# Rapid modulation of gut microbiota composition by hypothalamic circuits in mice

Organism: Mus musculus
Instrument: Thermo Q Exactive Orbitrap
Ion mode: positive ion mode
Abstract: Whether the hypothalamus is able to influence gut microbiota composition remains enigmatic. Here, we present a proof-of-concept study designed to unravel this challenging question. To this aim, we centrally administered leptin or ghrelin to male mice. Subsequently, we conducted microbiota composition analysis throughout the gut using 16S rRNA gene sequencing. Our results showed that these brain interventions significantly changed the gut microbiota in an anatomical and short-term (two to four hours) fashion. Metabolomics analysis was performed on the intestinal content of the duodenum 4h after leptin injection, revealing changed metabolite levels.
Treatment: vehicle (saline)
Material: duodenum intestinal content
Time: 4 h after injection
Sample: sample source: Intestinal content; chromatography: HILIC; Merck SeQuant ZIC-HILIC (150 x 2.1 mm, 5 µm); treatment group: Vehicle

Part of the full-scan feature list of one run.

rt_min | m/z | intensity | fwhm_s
4.97 | 333.2168 | 1.5e5 | 20
4.97 | 274.1394 | 1.4e5 | 16
4.97 | 170.0810 | 1.3e5 | 16
4.97 | 243.1701 | 1.2e5 | 13
4.97 | 444.2447 | 1.1e5 | 23
4.97 | 132.0113 | 9.7e4 | 10
4.97 | 123.0854 | 9.6e4 | 39
4.97 | 149.0421 | 9.1e4 | 39
4.97 | 846.6002 | 8.8e4 | 16
4.97 | 156.1018 | 8.4e4 | 16
4.97 | 258.1445 | 8.3e4 | 49
4.97 | 144.1383 | 7.9e4 | 20
4.97 | 176.1182 | 7.9e4 | 20
4.97 | 123.1167 | 7.7e4 | 13
4.97 | 575.3718 | 7.6e4 | 16
4.97 | 458.2605 | 7.4e4 | 16
4.97 | 240.1955 | 7.2e4 | 29
4.97 | 132.0768 | 6.8e4 | 23
4.97 | 300.3256 | 6.7e4 | 13
4.97 | 121.0648 | 6.7e4 | 20
4.97 | 176.1134 | 5.4e4 | 82
4.97 | 231.1702 | 5.2e4 | 29
4.97 | 140.1069 | 5.1e4 | 29
4.97 | 102.0371 | 5.0e4 | 36
4.97 | 716.5199 | 4.9e4 | 20
4.97 | 389.1836 | 4.6e4 | 20
4.97 | 866.6249 | 4.4e4 | 16
4.97 | 318.2998 | 4.2e4 | 23
4.97 | 115.0502 | 3.5e4 | 20
4.97 | 141.0659 | 3.4e4 | 26
4.97 | 69.0448 | 3.0e4 | 43
4.97 | 892.4357 | 2.9e4 | 13
4.97 | 169.1334 | 2.8e4 | 23
5.03 | 484.4356 | 6.4e5 | 13
5.03 | 166.1226 | 4.8e5 | 20
5.03 | 456.2446 | 6.1e4 | 13
5.03 | 466.3160 | 5.8e4 | 13
5.03 | 83.0687 | 4.5e4 | 23
5.03 | 172.0967 | 3.1e4 | 16
5.08 | 472.3418 | 9.5e5 | 13
5.08 | 146.1539 | 1.4e5 | 20
5.08 | 190.1073 | 1.4e5 | 20
5.08 | 541.1959 | 8.9e4 | 20
5.08 | 704.0078 | 7.9e4 | 33
5.08 | 558.2219 | 5.6e4 | 20
5.08 | 122.0600 | 3.9e4 | 33
5.14 | 130.1590 | 1.7e6 | 46
5.14 | 446.3260 | 1.7e6 | 13
5.14 | 442.3885 | 9.5e5 | 13
5.14 | 245.0765 | 7.4e5 | 16
5.14 | 113.0345 | 4.7e5 | 16
5.14 | 286.3100 | 3.9e5 | 26
5.14 | 440.3726 | 3.0e5 | 10
5.14 | 83.0400 | 2.8e5 | 13
5.14 | 514.2829 | 2.7e5 | 49
5.14 | 110.0348 | 2.1e5 | 16
5.14 | 154.0246 | 1.8e5 | 13
5.14 | 777.3942 | 1.7e5 | 20
5.14 | 185.1073 | 1.7e5 | 13
5.14 | 486.2915 | 6.2e4 | 30
5.14 | 80.0369 | 5.5e4 | 46
5.14 | 68.0496 | 4.3e4 | 82
5.14 | 364.1169 | 4.2e4 | 16
5.14 | 226.1647 | 4.0e4 | 69
5.14 | 126.0913 | 2.9e4 | 78
5.19 | 414.3213 | 6.6e5 | 13
5.19 | 139.0614 | 4.5e5 | 13
5.19 | 150.1277 | 4.1e5 | 20
5.19 | 154.0376 | 3.4e5 | 16
5.19 | 257.1129 | 2.8e5 | 20
5.19 | 668.3316 | 2.7e5 | 16
5.19 | 64.0160 | 2.1e5 | 72
5.19 | 85.0242 | 9.6e4 | 16
5.19 | 277.1543 | 6.2e4 | 13
5.19 | 75.0998 | 5.3e4 | 107
5.19 | 111.0917 | 4.6e4 | 140
5.19 | 195.0642 | 4.4e4 | 13
5.25 | 118.0862 | 1.4e6 | 92
5.25 | 410.2893 | 1.4e6 | 10
5.25 | 162.0582 | 1.0e6 | 88
5.25 | 85.0273 | 9.7e5 | 16
5.25 | 412.3417 | 6.9e5 | 13
5.25 | 82.0481 | 6.1e5 | 16
5.25 | 685.3582 | 6.1e5 | 16
5.25 | 210.1235 | 5.2e5 | 13
5.25 | 85.0256 | 4.1e5 | 13
5.25 | 196.1695 | 4.1e5 | 13
5.25 | 434.2028 | 2.8e5 | 20
5.25 | 412.3061 | 2.6e5 | 10
5.25 | 703.5075 | 1.2e5 | 33
5.25 | 81.0423 | 1.2e5 | 36
5.25 | 174.1488 | 1.1e5 | 13
5.25 | 131.0814 | 6.8e4 | 16
5.25 | 69.0683 | 6.5e4 | 16
5.25 | 158.0964 | 6.0e4 | 49
5.25 | 284.2945 | 5.7e4 | 43
5.25 | 71.0604 | 4.2e4 | 127
5.25 | 209.1383 | 4.2e4 | 33
5.25 | 573.3563 | 4.0e4 | 20
5.25 | 73.0841 | 4.0e4 | 16
5.30 | 85.0275 | 8.0e5 | 10
5.30 | 60.0447 | 4.6e5 | 88
5.30 | 60.0810 | 3.1e5 | 42
5.30 | 83.0810 | 3.0e5 | 20
5.30 | 384.3114 | 3.0e5 | 13
5.30 | 663.3337 | 1.6e5 | 46
5.30 | 344.2273 | 1.4e5 | 107
5.30 | 60.0793 | 1.0e5 | 13
5.30 | 82.0526 | 7.8e4 | 140
5.30 | 189.0692 | 7.0e4 | 26
5.30 | 157.0970 | 5.8e4 | 65
5.30 | 140.0705 | 5.4e4 | 26
5.30 | 87.0552 | 3.7e4 | 46
5.36 | 358.2947 | 1.4e6 | 10
5.36 | 392.2791 | 7.9e5 | 10
5.36 | 124.1120 | 4.1e5 | 16
5.36 | 390.3211 | 1.6e5 | 16
5.36 | 158.1174 | 1.5e5 | 20
5.36 | 148.1119 | 7.2e4 | 23
5.36 | 175.0712 | 5.4e4 | 13
5.36 | 145.1084 | 4.6e4 | 62
5.41 | 356.2790 | 1.4e6 | 10
5.41 | 366.2634 | 1.1e6 | 13
5.41 | 180.1017 | 8.2e5 | 13
5.41 | 200.1644 | 7.4e5 | 29
5.41 | 79.0291 | 4.1e5 | 78
5.41 | 83.0403 | 2.7e5 | 23
5.41 | 130.1086 | 1.0e5 | 98
5.41 | 128.1433 | 5.4e4 | 16
5.41 | 162.1487 | 5.4e4 | 26
5.41 | 864.6074 | 5.1e4 | 13
5.41 | 86.0695 | 5.0e4 | 26
5.41 | 210.0915 | 3.7e4 | 32
5.41 | 105.9534 | 3.4e4 | 36
5.41 | 202.1801 | 3.2e4 | 56
5.41 | 166.0974 | 3.1e4 | 72
5.46 | 382.2582 | 1.6e6 | 13
5.46 | 74.0964 | 9.0e5 | 68
5.46 | 438.3209 | 4.7e5 | 13
5.46 | 330.2634 | 4.5e5 | 13
5.46 | 240.1954 | 2.7e5 | 13
5.46 | 866.6260 | 2.6e5 | 16
5.46 | 357.2126 | 1.2e5 | 29
5.46 | 159.1239 | 1.2e5 | 26
5.46 | 570.3235 | 1.0e5 | 13
5.46 | 181.1334 | 8.4e4 | 23
5.46 | 301.2118 | 8.2e4 | 13
5.46 | 862.5936 | 6.7e4 | 16
5.46 | 195.1492 | 5.9e4 | 56
5.46 | 343.1969 | 5.7e4 | 13
5.46 | 178.1225 | 4.9e4 | 20
5.46 | 209.1283 | 4.4e4 | 49
5.46 | 168.1229 | 4.2e4 | 20
5.46 | 110.0599 | 3.3e4 | 26
5.52 | 340.2477 | 8.6e5 | 10
5.52 | 412.3052 | 8.2e5 | 13
5.52 | 114.0913 | 5.4e5 | 46
5.52 | 398.2896 | 5.3e5 | 10
5.52 | 328.2476 | 5.3e5 | 13
5.52 | 104.0705 | 5.2e5 | 42
5.52 | 440.3368 | 2.9e5 | 23
5.52 | 245.1856 | 2.9e5 | 16
5.52 | 81.0466 | 2.7e5 | 16
5.52 | 154.1225 | 2.7e5 | 13
5.52 | 442.3522 | 1.6e5 | 13
5.52 | 838.5953 | 1.5e5 | 20
5.52 | 518.2928 | 9.1e4 | 45
5.52 | 142.0862 | 7.9e4 | 23
5.52 | 470.2599 | 6.8e4 | 16
5.52 | 294.2272 | 6.4e4 | 147
5.52 | 222.1486 | 5.9e4 | 36
5.52 | 204.1130 | 5.4e4 | 16
5.52 | 207.0876 | 5.3e4 | 32
5.52 | 95.0633 | 5.0e4 | 29
5.52 | 184.1080 | 4.7e4 | 26
5.52 | 248.1753 | 4.0e4 | 29
5.52 | 163.0865 | 3.8e4 | 13
5.52 | 387.2230 | 3.6e4 | 26
5.52 | 227.1388 | 3.5e4 | 42
5.52 | 169.1334 | 3.4e4 | 36
5.52 | 210.1486 | 2.8e4 | 13
5.58 | 410.2896 | 4.2e5 | 13
5.58 | 300.2165 | 3.0e5 | 13
5.58 | 299.2324 | 2.1e5 | 13
5.58 | 444.3683 | 1.1e5 | 13
5.58 | 162.1025 | 6.8e4 | 13
5.58 | 371.2279 | 5.6e4 | 20
5.58 | 354.2270 | 4.9e4 | 16
5.63 | 386.2896 | 8.5e5 | 13
5.63 | 150.0913 | 6.7e5 | 13
5.63 | 312.2165 | 2.7e5 | 16
5.63 | 370.2582 | 1.5e5 | 13
5.63 | 472.2765 | 1.3e5 | 23
5.63 | 137.1073 | 6.4e4 | 39
5.68 | 498.3243 | 1.4e6 | 16
5.68 | 384.2739 | 9.3e5 | 20
5.68 | 298.2009 | 1.6e5 | 13
5.68 | 515.3514 | 1.0e5 | 20
5.68 | 402.3209 | 9.5e4 | 16
5.68 | 152.0705 | 9.0e4 | 26
